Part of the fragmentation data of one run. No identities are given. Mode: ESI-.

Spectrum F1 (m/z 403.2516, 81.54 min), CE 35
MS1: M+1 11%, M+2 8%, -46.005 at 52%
'389.3931','1';
'387.4699','47';
'361.2577','3';
'359.3026','100';
'343.2037','2';
'341.4101','40';
'313.3242','1';
'301.3675','1';
'287.2708','1';
'277.2477','1';
'257.1217','2';
'195.0518','1';
'150.9824','2'

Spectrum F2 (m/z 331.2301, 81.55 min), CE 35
'315.3092','3';
'313.2927','100';
'287.2308','3';
'285.0507','6';
'251.2780','2';
'249.1880','5'

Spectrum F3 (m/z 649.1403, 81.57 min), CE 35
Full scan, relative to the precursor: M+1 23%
'631.4548','2';
'630.5041','7';
'629.3163','3';
'621.3447','2';
'617.1725','5';
'610.7860','1';
'605.3884','100';
'603.2599','3';
'586.9974','4';
'577.4772','3';
'575.3458','1';
'573.2184','1';
'569.5660','1';
'561.4307','1';
'544.3417','3';
'501.3456','2';
'434.3257','1';
'411.4307','2';
'384.1886','2';
'352.1882','3';
'342.3451','4';
'341.3593','2';
'327.1946','2';
'307.1777','1';
'209.1609','3';
'200.9836','4'

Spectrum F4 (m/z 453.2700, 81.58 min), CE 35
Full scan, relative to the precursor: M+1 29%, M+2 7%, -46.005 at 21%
'435.2046','8';
'407.4352','100'

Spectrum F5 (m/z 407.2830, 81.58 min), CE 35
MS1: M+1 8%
'389.3512','100';
'361.2257','3';
'343.3894','12'

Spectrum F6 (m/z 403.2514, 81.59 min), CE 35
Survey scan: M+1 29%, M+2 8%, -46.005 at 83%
'389.4178','6';
'388.4087','3';
'387.3785','54';
'369.0404','1';
'361.3404','5';
'359.2804','100';
'345.3048','1';
'341.3261','41';
'317.0250','2';
'291.2942','1';
'191.1041','1';
'150.1119','2'

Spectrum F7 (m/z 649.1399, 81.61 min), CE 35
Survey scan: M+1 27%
'631.5649','4';
'630.8758','4';
'616.3583','1';
'611.2189','3';
'605.3064','100';
'603.2601','5';
'601.8835','2';
'594.4125','4';
'591.4590','2';
'590.2715','2';
'587.2599','1';
'581.3014','2';
'575.5870','2';
'573.2823','1';
'564.9020','2';
'563.4299','4';
'558.1232','3';
'529.3696','1';
'517.1669','2';
'509.5225','3';
'505.2758','5';
'429.9483','3';
'383.2796','1';
'341.1180','2';
'287.0572','1';
'235.2677','1';
'225.1112','3'

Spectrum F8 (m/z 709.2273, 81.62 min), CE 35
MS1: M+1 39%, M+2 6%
'691.4048','11';
'690.7897','2';
'672.6973','2';
'627.4641','1';
'625.2864','2';
'531.3459','3';
'525.2809','2';
'517.4661','1';
'515.2119','84';
'514.5526','8';
'513.7156','2';
'509.4587','1';
'477.2927','2';
'475.6968','1';
'471.3622','100';
'449.2294','2';
'447.2523','6';
'419.6584','1';
'341.0332','2';
'314.3478','2';
'279.3333','53'

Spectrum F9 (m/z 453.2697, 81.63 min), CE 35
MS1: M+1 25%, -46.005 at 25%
'435.1349','7';
'407.4101','100'

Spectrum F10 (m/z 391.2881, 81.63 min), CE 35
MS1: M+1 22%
'375.3149','2';
'372.8537','4';
'371.2815','1';
'359.0756','1';
'353.4105','1';
'347.2725','4';
'345.2137','100';
'329.3479','1';
'299.3218','2';
'285.2822','1';
'213.1387','2';
'211.0891','2';
'207.1355','2'

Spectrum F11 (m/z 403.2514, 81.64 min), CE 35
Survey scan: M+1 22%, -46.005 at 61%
'389.4157','5';
'387.3805','38';
'386.3423','1';
'373.3194','1';
'368.9410','1';
'359.9411','2';
'359.1968','100';
'345.1932','1';
'341.3898','36';
'340.6963','2';
'301.2583','1';
'287.0803','1';
'261.1042','1';
'255.1360','1'

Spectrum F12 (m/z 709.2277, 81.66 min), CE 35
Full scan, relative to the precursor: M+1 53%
'691.5543','2';
'690.0818','2';
'665.7687','2';
'665.1126','1';
'637.6365','1';
'515.1584','81';
'471.3099','100';
'456.1452','3';
'447.2831','3';
'423.2427','1';
'300.1658','1';
'279.3073','21'

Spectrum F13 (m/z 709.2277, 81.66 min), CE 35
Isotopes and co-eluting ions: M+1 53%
'692.4134','2';
'691.3665','10';
'681.2303','1';
'679.2560','1';
'671.1494','1';
'666.6721','4';
'665.2975','4';
'664.0255','1';
'663.3181','4';
'650.4142','2';
'634.1024','1';
'616.5439','2';
'611.2117','2';
'598.5040','3';
'579.1497','1';
'516.3134','64';
'515.3003','61';
'514.5772','8';
'502.2690','3';
'472.3868','100';
'471.2470','45';
'456.0666','2';
'448.4927','2';
'447.3762','12';
'429.6655','2';
'421.3984','1';
'411.3256','1';
'393.2551','2';
'347.2172','1';
'279.2483','82';
'270.2466','2'

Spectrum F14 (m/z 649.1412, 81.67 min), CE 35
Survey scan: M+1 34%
'634.2512','4';
'631.4832','11';
'630.5754','9';
'613.2379','4';
'605.3513','100';
'603.1014','4';
'589.3224','4';
'586.9598','3';
'579.5502','3';
'573.3181','2';
'531.0268','4';
'474.9054','4';
'470.3976','1';
'419.5057','2';
'412.9058','1';
'395.8989','3';
'294.2264','1'

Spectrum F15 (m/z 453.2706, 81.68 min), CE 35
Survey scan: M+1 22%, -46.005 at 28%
'435.1407','5';
'409.3987','1';
'407.4352','100'

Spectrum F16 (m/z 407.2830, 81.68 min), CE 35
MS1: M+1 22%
'389.3508','100';
'388.3371','1';
'361.0695','4';
'343.3313','14';
'329.3621','2';
'325.2908','1';
'310.9187','2'

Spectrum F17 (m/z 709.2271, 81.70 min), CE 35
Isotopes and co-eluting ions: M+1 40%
'691.6464','2';
'691.0403','1';
'664.5656','1';
'515.1727','77';
'514.3871','4';
'471.2932','100';
'456.3520','1';
'447.2193','1'

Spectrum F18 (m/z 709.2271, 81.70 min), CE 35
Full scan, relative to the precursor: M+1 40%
'692.3387','2';
'691.4474','5';
'672.4542','1';
'666.3405','4';
'664.4321','4';
'638.3967','1';
'617.5712','3';
'586.9754','1';
'576.3282','1';
'562.2889','2';
'516.0853','51';
'515.1260','88';
'501.2601','2';
'472.2666','75';
'471.2408','100';
'455.2429','1';
'452.1243','1';
'448.3876','2';
'447.3922','3';
'446.7801','2';
'432.2748','1';
'430.4379','1';
'413.2979','1';
'341.3330','1';
'279.2224','71';
'221.0673','2'

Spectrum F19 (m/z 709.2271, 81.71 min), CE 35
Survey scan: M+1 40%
'694.1544','5';
'693.4114','13';
'692.6595','9';
'683.6425','5';
'669.6613','2';
'667.8579','4';
'665.3463','5';
'639.1886','3';
'620.3173','5';
'603.4106','3';
'578.9760','2';
'563.4258','2';
'537.4556','2';
'534.2787','4';
'517.2392','69';
'516.1465','100';
'515.1144','20';
'485.3637','2';
'478.3892','4';
'473.3477','76';
'472.2859','71';
'471.3144','29';
'469.5541','5';
'458.3823','3';
'457.1298','3';
'448.4149','17';
'447.4657','14';
'387.4775','3';
'370.1762','4';
'354.2782','2';
'340.3585','2';
'281.1152','9';
'280.2272','90';
'279.2677','66';
'251.2860','3';
'250.1300','2'

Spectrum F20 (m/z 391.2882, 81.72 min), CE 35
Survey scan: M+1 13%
'375.4595','3';
'374.0938','4';
'373.2046','15';
'372.3374','1';
'363.2567','1';
'348.2337','2';
'347.4237','3';
'345.2038','100';
'337.1824','1';
'327.3133','7';
'299.3050','3';
'243.0544','1';
'211.1359','1'

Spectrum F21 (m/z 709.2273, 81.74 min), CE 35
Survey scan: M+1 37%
'691.5410','3';
'666.3469','2';
'664.8541','3';
'597.5480','1';
'516.2953','21';
'515.1401','91';
'512.8852','1';
'472.3075','34';
'471.2689','100';
'456.2356','1';
'448.2320','1';
'447.4019','4';
'280.2970','4';
'279.2693','41'

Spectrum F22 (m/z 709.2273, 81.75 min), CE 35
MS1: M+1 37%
'696.9698','3';
'696.2845','6';
'693.3519','8';
'692.4712','15';
'681.3282','5';
'667.5054','4';
'666.5887','9';
'664.6417','8';
'649.4192','3';
'632.4971','3';
'594.7072','3';
'563.0995','7';
'553.4411','3';
'517.1601','81';
'516.0911','70';
'515.2159','57';
'501.5347','7';
'473.2889','99';
'472.3714','100';
'471.4070','32';
'460.7244','5';
'458.4462','3';
'457.3554','4';
'450.2046','6';
'448.2557','20';
'447.3020','8';
'415.1315','5';
'388.1031','3';
'381.4154','6';
'341.1869','3';
'321.9626','4';
'291.2133','3';
'281.2549','5';
'280.3276','45';
'279.2661','53';
'253.0233','3'

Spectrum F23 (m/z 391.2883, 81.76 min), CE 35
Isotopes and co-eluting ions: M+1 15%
'376.0210','1';
'375.2770','2';
'373.3757','12';
'372.6607','3';
'359.2888','1';
'355.3756','4';
'347.1561','2';
'345.1991','100';
'337.3565','3';
'327.3779','8';
'316.9837','1';
'229.0005','1';
'210.9853','1';
'192.7738','1'

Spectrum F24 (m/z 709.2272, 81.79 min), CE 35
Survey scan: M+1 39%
'693.3668','6';
'692.3876','5';
'678.8915','4';
'667.3273','6';
'666.6679','2';
'646.5171','3';
'638.2245','2';
'636.5469','4';
'621.5141','2';
'612.5063','5';
'583.4785','3';
'545.7220','5';
'543.9631','5';
'517.2076','87';
'516.1116','70';
'514.9935','28';
'473.9454','2';
'473.3187','67';
'472.3480','100';
'471.3746','47';
'457.2559','5';
'456.1703','3';
'449.4847','3';
'448.4318','6';
'447.6569','10';
'433.1151','4';
'430.3853','2';
'425.2782','4';
'400.4204','3';
'387.3087','2';
'348.2947','4';
'325.1381','5';
'291.9144','2';
'284.0912','5';
'280.2650','40';
'279.3129','31'

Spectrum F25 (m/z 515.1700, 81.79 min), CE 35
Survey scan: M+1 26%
'500.0284','2';
'498.8129','3';
'497.8018','12';
'497.1782','26';
'483.3542','15';
'481.3490','2';
'479.5787','1';
'478.8776','8';
'471.4042','100';
'469.3704','10';
'456.4565','21';
'453.5100','8';
'447.4035','3';
'430.9161','3';
'427.4919','5';
'381.0758','1';
'379.2842','4';
'360.3295','2';
'349.3670','4';
'335.4020','9';
'321.2516','2';
'319.2452','2';
'309.3846','2';
'301.3613','2';
'299.7304','3';
'293.3142','3';
'277.0182','3';
'226.8636','2';
'205.1389','1';
'195.1706','7';
'193.0328','73';
'191.9523','1';
'162.9022','6'

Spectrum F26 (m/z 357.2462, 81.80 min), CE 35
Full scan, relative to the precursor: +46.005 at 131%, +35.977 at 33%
'341.2571','11';
'339.3730','100';
'338.7437','7';
'329.3253','4';
'325.3409','2';
'323.3451','20';
'321.2856','2';
'315.3633','3';
'313.3443','5';
'310.8776','3';
'299.2794','4';
'297.3423','2';
'287.1904','2';
'285.2849','12';
'271.2922','6';
'257.3138','5';
'245.2311','2';
'243.1331','7';
'241.0770','2';
'229.1183','6';
'227.2385','2';
'217.2167','3';
'215.1224','2';
'213.8550','1';
'213.0388','2';
'201.1243','1';
'187.0085','3';
'173.1409','1';
'171.1184','1'

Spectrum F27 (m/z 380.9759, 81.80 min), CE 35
'365.6926','5';
'364.1612','8';
'363.3252','84';
'362.4003','79';
'361.0553','40';
'353.0977','34';
'347.3755','18';
'345.2066','18';
'339.2304','38';
'338.1739','14';
'337.2251','85';
'335.6944','6';
'321.1302','100';
'316.2781','11';
'307.0321','7';
'301.2283','6';
'297.2056','19';
'271.2250','18';
'265.1443','5';
'249.1963','19';
'235.0958','7';
'233.2815','13';
'230.9280','66';
'223.1116','11';
'219.1682','12';
'217.1975','6';
'210.9052','6';
'191.1469','6';
'185.0761','5';
'180.9836','8';
'176.0757','11';
'168.9372','29';
'144.1011','13';
'135.0124','6';
'120.9273','6';
'118.9418','23'

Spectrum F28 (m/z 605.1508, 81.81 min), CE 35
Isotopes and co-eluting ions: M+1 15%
'587.4188','2';
'572.0871','3';
'563.3470','55';
'561.2402','2';
'560.2850','2';
'558.4215','1';
'545.2720','34';
'543.8017','1';
'533.2095','2';
'531.3231','2';
'513.1634','1';
'487.3474','3';
'473.3157','29';
'455.1375','5';
'444.2450','1';
'443.2733','5';
'435.3929','1';
'413.1360','1';
'378.0038','1';
'311.0537','5';
'269.1371','100';
'259.1285','1';
'253.1447','2';
'231.2271','1'

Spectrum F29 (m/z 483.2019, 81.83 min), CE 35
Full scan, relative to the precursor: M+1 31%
'466.5670','3';
'465.4786','41';
'463.2708','10';
'454.5066','4';
'450.0673','6';
'447.3050','23';
'439.2648','11';
'437.8800','17';
'437.0306','60';
'423.4441','5';
'422.7461','4';
'420.6523','7';
'402.3596','13';
'399.3577','17';
'397.3053','6';
'391.2592','2';
'382.3673','14';
'381.2425','12';
'370.3629','15';
'367.3331','5';
'358.3295','6';
'346.1290','3';
'341.6804','3';
'335.1820','100';
'322.9531','5';
'255.2805','11';
'246.2120','7';
'233.0083','5';
'221.2508','11';
'200.8445','6';
'194.9678','12';
'173.0465','4';
'171.0939','7'

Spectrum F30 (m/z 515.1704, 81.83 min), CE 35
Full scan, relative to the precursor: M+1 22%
'513.1345','4';
'500.2490','13';
'497.0345','27';
'483.2823','9';
'480.3358','4';
'473.2864','3';
'471.3082','100';
'469.9941','2';
'469.2027','3';
'456.3596','9';
'455.4473','3';
'453.5525','3';
'394.0469','3';
'390.0779','4';
'370.9713','2';
'335.1758','3';
'334.2369','1';
'332.3272','7';
'321.3605','8';
'320.3051','4';
'309.2700','6';
'303.1125','2';
'278.9389','7';
'277.0919','1';
'264.9584','2';
'264.0422','1';
'216.8798','2';
'193.0543','44';
'178.0474','2';
'175.1034','2'

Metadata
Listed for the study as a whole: Petroselinum crispum, blank sample
Acquired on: LTQ-FT (Thermo Fisher Scientific)
Sample: tissue: shoot; cultivar: Paramount; organism: Petroselinum crispum; treatment: cultivation shelf grown
Project: LC-MS analysis of parsley
